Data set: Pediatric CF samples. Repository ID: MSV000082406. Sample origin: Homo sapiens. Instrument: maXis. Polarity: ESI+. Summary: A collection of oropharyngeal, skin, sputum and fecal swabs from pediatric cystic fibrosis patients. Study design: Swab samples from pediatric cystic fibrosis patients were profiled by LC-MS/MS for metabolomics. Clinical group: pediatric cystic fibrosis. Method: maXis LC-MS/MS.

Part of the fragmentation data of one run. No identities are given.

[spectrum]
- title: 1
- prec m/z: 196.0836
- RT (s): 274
M/Z	Int.
105.025	0.05
107.049	1.00
107.073	0.09
107.119	0.07
117.025	0.06
135.043	0.07
143.026	0.08
147.052	0.06
153.079	0.06
165.036	0.06
165.992	0.05
183.048	0.10
189.032	0.05
192.061	0.05

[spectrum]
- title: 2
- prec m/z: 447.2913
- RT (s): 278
M/Z	Int.
100.989	0.03
108.046	0.03
152.043	0.03
163.074	0.03
197.012	0.04
213.124	0.03
215.026	0.03
233.076	0.07
237.108	0.03
262.039	0.03
273.057	0.03
277.046	0.03
364.246	0.02
447.289	1.00

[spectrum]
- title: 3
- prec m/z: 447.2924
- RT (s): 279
M/Z	Int.
169.086	0.04
179.068	0.08
213.056	0.04
233.082	0.06
249.114	0.05
266.997	0.04
284.088	0.04
307.130	0.04
333.138	0.04
389.041	0.05
389.192	0.05
422.229	0.04
445.286	0.04
447.291	1.00

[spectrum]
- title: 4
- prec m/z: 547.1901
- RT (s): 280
M/Z	Int.
125.093	0.02
135.043	0.03
163.011	0.02
207.095	0.02
232.097	0.02
233.078	0.20
234.076	0.04
261.178	0.02
337.103	1.00
337.165	0.02
338.109	0.20
369.239	0.02
386.066	0.02
477.278	0.02

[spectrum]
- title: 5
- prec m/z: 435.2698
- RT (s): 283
M/Z	Int.
136.953	0.11
137.076	0.10
141.089	0.11
179.097	0.11
229.144	0.10
233.074	0.12
269.069	0.09
291.157	0.10
318.126	0.10
374.071	0.12
417.270	0.10
433.218	0.12
433.250	0.10
435.273	1.00

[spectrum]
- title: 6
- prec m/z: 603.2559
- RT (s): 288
M/Z	Int.
203.059	0.01
223.004	0.02
243.096	0.02
261.108	0.23
262.114	0.04
329.135	0.02
365.135	1.00
365.196	0.02
366.136	0.14
366.189	0.03
367.143	0.02
403.068	0.02
463.125	0.02
520.888	0.02

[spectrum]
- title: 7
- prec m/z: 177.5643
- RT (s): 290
M/Z	Int.
77.037	0.09
96.997	0.09
105.033	1.00
105.070	0.11
106.033	0.21
107.071	0.09
115.005	0.22
119.049	0.11
131.014	0.10
133.017	0.33
151.027	0.36
152.020	0.09
165.021	0.11
169.042	0.08

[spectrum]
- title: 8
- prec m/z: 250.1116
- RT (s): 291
M/Z	Int.
105.033	1.00
106.037	0.12
135.048	0.25
137.048	0.14
163.026	0.15
173.019	0.19
181.035	0.34
199.044	0.98
200.047	0.27
201.043	0.26
204.054	0.11
221.068	0.30
239.074	0.69
240.076	0.35

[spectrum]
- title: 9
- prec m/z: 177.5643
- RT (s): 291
M/Z	Int.
77.039	0.04
87.107	0.04
105.034	1.00
105.076	0.05
106.035	0.04
106.070	0.04
112.991	0.06
115.005	0.08
133.016	0.12
149.013	0.04
151.027	0.21
167.019	0.06
169.067	0.04
176.029	0.05

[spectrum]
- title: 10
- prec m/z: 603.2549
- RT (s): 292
M/Z	Int.
149.058	0.01
215.027	0.02
243.100	0.02
251.132	0.01
261.109	0.20
262.118	0.04
337.100	0.03
349.162	0.01
363.174	0.03
365.135	1.00
365.191	0.03
366.136	0.19
367.139	0.03
367.207	0.01

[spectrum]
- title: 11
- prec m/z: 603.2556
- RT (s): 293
M/Z	Int.
161.062	0.01
163.074	0.02
243.090	0.02
255.082	0.01
261.110	0.31
262.116	0.06
263.116	0.02
319.135	0.01
363.177	0.02
365.135	1.00
365.186	0.04
366.136	0.23
367.144	0.03
367.185	0.01

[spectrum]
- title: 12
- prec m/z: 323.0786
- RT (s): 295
M/Z	Int.
105.031	0.06
121.059	0.06
145.066	0.06
160.993	0.25
179.001	0.38
179.129	0.06
184.003	0.12
197.010	0.30
215.023	1.00
216.028	0.23
217.018	0.11
229.118	0.06
233.030	0.16
281.111	0.06

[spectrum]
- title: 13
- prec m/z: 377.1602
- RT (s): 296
M/Z	Int.
79.057	0.12
105.033	0.26
148.045	0.14
157.056	0.16
197.084	0.15
209.065	0.11
215.021	1.00
216.034	0.14
258.102	0.97
277.070	0.24
287.117	0.12
295.081	0.59
313.094	0.14
375.218	0.12

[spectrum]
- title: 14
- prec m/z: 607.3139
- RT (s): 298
M/Z	Int.
247.083	0.17
261.107	0.23
262.112	0.08
333.171	0.08
351.183	0.10
365.134	0.33
366.137	0.31
367.138	0.19
367.205	0.12
369.194	0.70
370.195	0.10
387.204	1.00
388.209	0.17
607.322	0.09

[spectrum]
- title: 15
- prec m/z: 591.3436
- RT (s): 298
M/Z	Int.
231.109	0.05
235.119	0.07
261.109	0.89
262.109	0.09
263.119	0.05
335.206	0.06
337.105	0.05
351.211	0.06
352.203	0.06
353.227	1.00
354.227	0.19
371.228	0.15
372.228	0.06
589.298	0.05

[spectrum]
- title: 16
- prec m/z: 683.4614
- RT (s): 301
M/Z	Int.
218.122	0.13
253.073	0.18
328.152	0.14
337.102	0.50
338.106	0.19
353.226	1.00
354.232	0.14
365.132	0.60
366.139	0.75
367.146	0.15
369.192	0.19
371.228	0.21
387.211	0.30
443.198	0.16

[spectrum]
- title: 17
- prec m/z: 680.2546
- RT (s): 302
M/Z	Int.
151.072	0.02
165.124	0.02
179.096	0.02
227.123	0.02
287.166	0.02
337.104	0.52
338.104	0.09
350.197	0.03
365.135	1.00
366.137	0.25
367.138	0.04
367.209	0.03
387.207	0.02
522.987	0.02

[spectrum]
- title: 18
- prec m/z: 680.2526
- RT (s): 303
M/Z	Int.
125.094	0.01
151.076	0.02
164.920	0.02
335.194	0.02
337.104	0.49
338.108	0.14
351.204	0.02
365.135	1.00
366.139	0.24
366.206	0.02
367.148	0.05
477.199	0.02
491.196	0.02
677.390	0.02

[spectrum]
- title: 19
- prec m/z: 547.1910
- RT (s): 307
M/Z	Int.
125.093	0.04
191.072	0.04
233.079	0.18
234.079	0.06
260.133	0.03
309.165	0.06
333.147	0.05
335.177	0.04
337.104	1.00
338.105	0.20
478.933	0.04
487.152	0.04
491.259	0.04
519.069	0.04

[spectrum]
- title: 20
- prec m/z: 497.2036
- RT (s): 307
M/Z	Int.
105.072	0.06
133.065	0.05
150.968	0.07
156.092	0.06
219.169	0.06
235.131	0.06
259.095	0.47
261.107	1.00
262.112	0.13
317.127	0.06
337.100	0.07
399.659	0.06
437.178	0.08
477.287	0.06

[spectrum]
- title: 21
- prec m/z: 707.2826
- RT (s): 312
M/Z	Int.
105.036	0.06
105.068	0.06
151.117	0.06
195.105	0.06
225.061	0.06
338.118	0.08
338.973	0.05
345.189	0.05
365.133	1.00
366.148	0.12
417.039	0.05
471.185	0.10
705.414	0.09
705.456	0.08

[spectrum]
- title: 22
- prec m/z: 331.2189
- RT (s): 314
M/Z	Int.
105.032	1.00
106.039	0.09
107.044	0.04
108.094	0.04
109.103	0.04
139.108	0.04
149.059	0.90
149.089	0.06
150.060	0.09
166.131	0.04
209.060	0.14
245.083	0.04
257.107	0.04
329.204	0.05

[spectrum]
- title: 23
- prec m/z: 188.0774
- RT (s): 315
M/Z	Int.
107.050	1.00
108.050	0.08
111.014	0.09
121.024	0.07
121.063	0.07
123.011	0.09
133.015	0.07
141.021	0.14
147.078	0.08
149.073	0.07
161.063	0.08
163.004	0.11
170.062	0.07
171.007	0.07

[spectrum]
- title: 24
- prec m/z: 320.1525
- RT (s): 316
M/Z	Int.
107.049	1.00
108.051	0.08
147.079	0.10
161.060	0.28
163.087	0.07
170.067	0.12
189.127	0.15
197.010	0.08
215.020	0.09
231.065	0.08
249.076	0.16
251.058	0.08
251.090	0.10
267.089	0.31

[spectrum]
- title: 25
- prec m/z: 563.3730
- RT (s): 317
M/Z	Int.
95.051	0.03
110.105	0.04
133.104	0.04
175.083	0.04
211.128	0.05
218.127	0.04
233.075	0.06
251.115	0.05
261.106	0.10
337.109	0.06
351.110	0.04
351.212	0.07
561.347	0.15
563.374	1.00

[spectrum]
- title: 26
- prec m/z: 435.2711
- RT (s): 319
M/Z	Int.
173.124	0.07
175.112	0.09
235.104	0.06
237.111	0.06
245.143	0.06
252.082	0.06
294.061	0.06
295.064	0.07
335.178	0.11
349.188	0.06
390.256	0.07
401.227	0.06
433.253	0.16
435.272	1.00

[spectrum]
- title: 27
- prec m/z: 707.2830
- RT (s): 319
M/Z	Int.
157.135	0.08
243.057	0.07
278.138	0.07
337.102	0.11
351.207	0.08
365.135	1.00
366.138	0.33
381.192	0.10
397.972	0.07
476.953	0.07
480.552	0.08
549.445	0.07
572.637	0.09
705.472	0.08

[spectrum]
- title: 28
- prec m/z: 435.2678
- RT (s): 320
M/Z	Int.
133.101	0.07
157.106	0.08
197.065	0.08
211.024	0.08
214.069	0.09
224.950	0.08
231.071	0.08
235.079	0.08
267.994	0.08
387.196	0.08
416.286	0.11
433.216	0.19
433.259	0.14
435.271	1.00

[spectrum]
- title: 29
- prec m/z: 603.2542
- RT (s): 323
M/Z	Int.
179.128	0.07
241.105	0.08
259.111	0.06
261.108	0.49
262.112	0.09
319.243	0.07
337.102	0.13
341.201	0.07
365.135	1.00
366.139	0.29
367.149	0.12
415.119	0.07
446.092	0.07
585.223	0.06

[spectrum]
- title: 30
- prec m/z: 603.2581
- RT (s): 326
M/Z	Int.
156.070	0.04
227.134	0.06
255.055	0.04
261.104	0.10
304.229	0.04
310.155	0.04
311.152	0.04
337.101	0.10
365.134	1.00
366.136	0.16
367.161	0.04
393.219	0.04
425.338	0.04
535.921	0.04

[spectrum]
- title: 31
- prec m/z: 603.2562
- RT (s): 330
M/Z	Int.
93.068	0.08
125.100	0.11
245.139	0.07
251.073	0.11
261.108	0.42
262.109	0.12
281.161	0.07
349.201	0.14
357.163	0.10
365.136	1.00
366.141	0.26
367.152	0.08
387.221	0.09
391.257	0.11

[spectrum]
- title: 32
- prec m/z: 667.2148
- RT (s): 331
M/Z	Int.
227.140	0.03
335.194	0.02
335.219	0.02
337.104	0.38
338.107	0.13
350.168	0.02
353.098	1.00
353.175	0.02
354.101	0.10
365.135	0.03
489.210	0.02
549.227	0.03
609.248	0.05
665.448	0.02

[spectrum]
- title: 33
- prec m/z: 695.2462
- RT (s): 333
M/Z	Int.
147.084	0.03
183.135	0.03
233.078	0.04
337.110	0.08
353.097	1.00
354.104	0.20
355.103	0.06
365.135	0.98
366.134	0.19
367.143	0.05
367.207	0.04
379.204	0.04
415.097	0.04
693.282	0.03

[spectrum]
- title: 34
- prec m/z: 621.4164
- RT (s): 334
M/Z	Int.
137.059	0.05
187.221	0.04
301.115	0.05
307.150	0.04
333.012	0.05
337.104	0.19
338.108	0.06
353.099	0.10
365.131	0.07
413.153	0.04
569.227	0.05
618.250	0.04
619.381	0.10
621.415	1.00

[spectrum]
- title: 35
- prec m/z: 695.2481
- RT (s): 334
M/Z	Int.
155.085	0.07
255.181	0.07
337.100	0.19
353.099	0.85
354.103	0.16
363.209	0.07
365.135	1.00
366.133	0.19
379.204	0.10
381.135	0.08
401.224	0.08
446.283	0.07
478.029	0.06
592.370	0.06

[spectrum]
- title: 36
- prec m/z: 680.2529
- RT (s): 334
M/Z	Int.
335.178	0.02
337.104	0.40
338.111	0.07
339.108	0.01
353.098	0.09
365.134	1.00
365.191	0.04
366.139	0.16
367.145	0.04
377.216	0.01
387.196	0.01
488.686	0.01
653.345	0.02
677.441	0.03

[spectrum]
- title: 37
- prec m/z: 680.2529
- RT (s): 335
M/Z	Int.
195.100	0.02
337.103	0.52
337.196	0.02
338.110	0.11
353.104	0.05
358.220	0.01
365.137	1.00
366.138	0.26
367.140	0.03
368.142	0.02
467.442	0.02
604.035	0.01
660.647	0.02
677.437	0.02

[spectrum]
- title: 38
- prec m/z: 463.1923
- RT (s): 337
M/Z	Int.
113.045	0.08
173.104	0.08
215.021	0.09
222.096	0.08
261.109	0.10
298.675	0.09
311.075	0.09
320.138	0.08
347.114	0.22
348.112	0.08
348.984	0.09
385.128	0.08
460.333	0.13
463.191	1.00

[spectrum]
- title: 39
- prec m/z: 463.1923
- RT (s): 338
M/Z	Int.
86.033	0.09
191.081	0.08
199.146	0.09
210.102	0.09
215.056	0.08
227.131	0.08
243.085	0.10
266.038	0.07
347.109	0.19
350.242	0.08
371.109	0.07
459.337	0.07
460.337	0.09
463.194	1.00

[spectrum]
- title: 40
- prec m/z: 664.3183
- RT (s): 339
M/Z	Int.
95.046	0.04
227.135	0.05
287.163	0.04
325.156	0.05
335.208	0.11
337.103	1.00
337.222	0.05
338.117	0.08
349.199	0.08
351.186	0.05
353.098	0.95
354.104	0.11
365.127	0.05
662.364	0.06

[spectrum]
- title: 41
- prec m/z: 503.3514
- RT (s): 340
M/Z	Int.
111.082	0.07
132.092	0.06
137.136	0.07
199.169	0.07
207.136	0.10
261.109	0.06
266.141	0.06
267.157	0.06
293.136	0.07
332.986	0.07
367.112	0.07
443.237	0.06
485.313	0.06
503.355	1.00

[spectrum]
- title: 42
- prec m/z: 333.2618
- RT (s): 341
M/Z	Int.
91.055	0.03
105.033	0.62
106.023	0.03
106.036	0.03
109.103	0.03
121.031	0.04
121.104	0.03
129.070	0.03
143.089	0.03
149.059	1.00
150.062	0.11
151.149	0.03
218.157	0.03
277.180	0.03

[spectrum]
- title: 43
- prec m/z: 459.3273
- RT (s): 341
M/Z	Int.
149.060	0.16
165.092	0.08
180.877	0.07
212.947	0.07
215.019	0.07
253.142	0.08
323.156	0.07
336.835	0.09
337.160	0.07
337.227	0.08
399.092	0.11
413.183	0.10
457.319	0.14
459.327	1.00

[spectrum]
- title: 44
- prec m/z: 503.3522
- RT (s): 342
M/Z	Int.
109.100	0.06
188.058	0.05
243.067	0.05
261.108	0.12
262.099	0.05
265.103	0.06
267.173	0.05
310.954	0.05
353.203	0.05
367.102	0.04
399.009	0.05
491.048	0.05
501.282	0.05
503.355	1.00

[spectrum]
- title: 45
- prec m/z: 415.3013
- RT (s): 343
M/Z	Int.
79.008	0.10
97.070	0.11
123.080	0.09
149.060	0.12
149.093	0.10
178.997	0.10
191.034	0.09
221.122	0.13
247.087	0.12
261.070	0.10
371.205	0.10
413.238	0.09
413.283	0.17
415.299	1.00

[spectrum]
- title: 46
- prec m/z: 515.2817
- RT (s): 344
M/Z	Int.
205.119	0.02
213.072	0.02
221.112	0.02
233.073	0.03
248.082	0.03
261.112	0.11
267.156	0.03
269.134	1.00
270.139	0.11
276.217	0.02
277.176	0.04
279.230	0.02
401.239	0.02
513.274	0.03

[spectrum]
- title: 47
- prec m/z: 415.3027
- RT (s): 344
M/Z	Int.
81.072	0.08
119.086	0.08
151.145	0.09
187.095	0.09
249.053	0.09
266.961	0.09
334.182	0.08
335.181	0.17
346.262	0.10
353.202	0.08
355.236	0.10
413.225	0.09
413.281	0.14
415.305	1.00

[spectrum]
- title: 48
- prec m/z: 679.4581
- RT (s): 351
M/Z	Int.
335.217	0.03
337.103	0.48
337.217	0.02
338.104	0.11
339.113	0.03
351.214	0.02
353.194	0.02
365.135	1.00
366.138	0.26
367.139	0.03
367.198	0.02
677.387	0.02
677.441	0.03
679.458	0.67

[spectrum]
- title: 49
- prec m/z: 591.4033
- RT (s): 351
M/Z	Int.
107.084	0.09
150.061	0.08
193.122	0.09
247.093	0.08
266.096	0.09
277.173	0.29
333.208	0.10
337.102	0.17
365.131	0.33
366.130	0.11
374.995	0.08
589.289	0.10
589.390	0.28
591.410	1.00

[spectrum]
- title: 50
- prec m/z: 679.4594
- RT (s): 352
M/Z	Int.
227.122	0.02
336.087	0.02
337.102	0.40
338.106	0.09
363.174	0.01
365.134	1.00
366.139	0.16
367.142	0.03
367.180	0.02
368.141	0.03
369.193	0.02
403.204	0.02
677.461	0.02
679.457	0.43

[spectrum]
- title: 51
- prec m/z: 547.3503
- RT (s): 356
M/Z	Int.
125.096	0.06
189.114	0.06
218.082	0.04
233.079	0.20
261.112	0.05
276.125	0.03
295.191	0.04
321.087	0.04
337.102	1.00
338.105	0.23
339.111	0.08
478.241	0.04
489.227	0.03
545.359	0.11

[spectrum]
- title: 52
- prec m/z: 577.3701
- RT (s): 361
M/Z	Int.
189.114	0.08
219.098	0.06
227.124	0.10
233.076	0.11
261.108	0.45
262.112	0.11
337.104	1.00
338.107	0.18
365.099	0.07
365.140	0.22
397.310	0.15
398.319	0.07
575.315	0.05
575.357	0.10

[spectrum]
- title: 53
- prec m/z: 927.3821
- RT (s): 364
M/Z	Int.
307.104	0.07
337.106	0.08
365.213	0.10
404.805	0.09
613.295	0.13
734.356	0.07
752.259	0.08
807.344	0.10
867.373	0.23
868.362	0.10
868.416	0.10
923.011	0.52
924.003	0.22
927.390	1.00

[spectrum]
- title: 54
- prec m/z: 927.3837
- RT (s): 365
M/Z	Int.
183.095	0.06
233.079	0.13
319.185	0.06
346.178	0.06
351.182	0.06
365.213	0.06
437.194	0.07
613.048	0.06
771.015	0.08
867.366	0.20
923.017	0.49
924.010	0.25
925.011	0.06
927.380	1.00

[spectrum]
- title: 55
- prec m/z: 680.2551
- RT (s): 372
M/Z	Int.
227.129	0.02
335.214	0.04
337.103	0.37
338.108	0.15
339.105	0.03
353.199	0.02
363.214	0.02
365.134	1.00
366.139	0.14
366.201	0.02
381.131	0.02
493.236	0.02
677.391	0.02
677.441	0.03

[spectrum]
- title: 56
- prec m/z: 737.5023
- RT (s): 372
M/Z	Int.
184.071	0.20
223.057	0.06
376.224	0.07
381.132	1.00
382.140	0.15
422.191	0.07
423.179	0.11
424.274	0.07
426.281	0.07
428.778	0.07
451.158	0.09
735.410	0.07
735.484	0.10
737.501	0.69

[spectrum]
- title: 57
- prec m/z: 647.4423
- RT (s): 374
M/Z	Int.
149.058	0.10
227.123	0.03
279.230	0.03
295.230	0.03
333.202	0.07
335.217	0.68
336.226	0.10
337.103	1.00
337.233	0.15
338.114	0.07
353.216	0.14
354.215	0.04
365.138	0.08
645.354	0.05

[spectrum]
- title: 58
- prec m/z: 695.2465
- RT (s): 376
M/Z	Int.
133.083	0.04
153.091	0.04
335.214	0.11
337.106	0.30
337.219	0.04
338.103	0.05
355.167	0.05
365.132	0.07
381.129	1.00
382.138	0.10
383.144	0.05
383.238	0.06
693.432	0.04
693.470	0.04

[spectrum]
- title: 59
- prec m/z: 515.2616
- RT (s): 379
M/Z	Int.
129.066	0.07
133.097	0.08
160.080	0.07
166.106	0.07
187.077	0.07
233.079	0.07
277.185	0.09
290.841	0.08
293.207	0.09
305.119	0.07
438.754	0.07
513.286	0.13
513.320	0.18
515.264	1.00

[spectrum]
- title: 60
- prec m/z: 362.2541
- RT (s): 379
M/Z	Int.
77.036	0.05
105.034	1.00
105.068	0.12
106.038	0.08
111.083	0.06
121.115	0.05
133.092	0.06
154.944	0.06
163.075	0.25
172.942	0.08
173.096	0.08
201.157	0.08
218.041	0.06
305.147	0.06
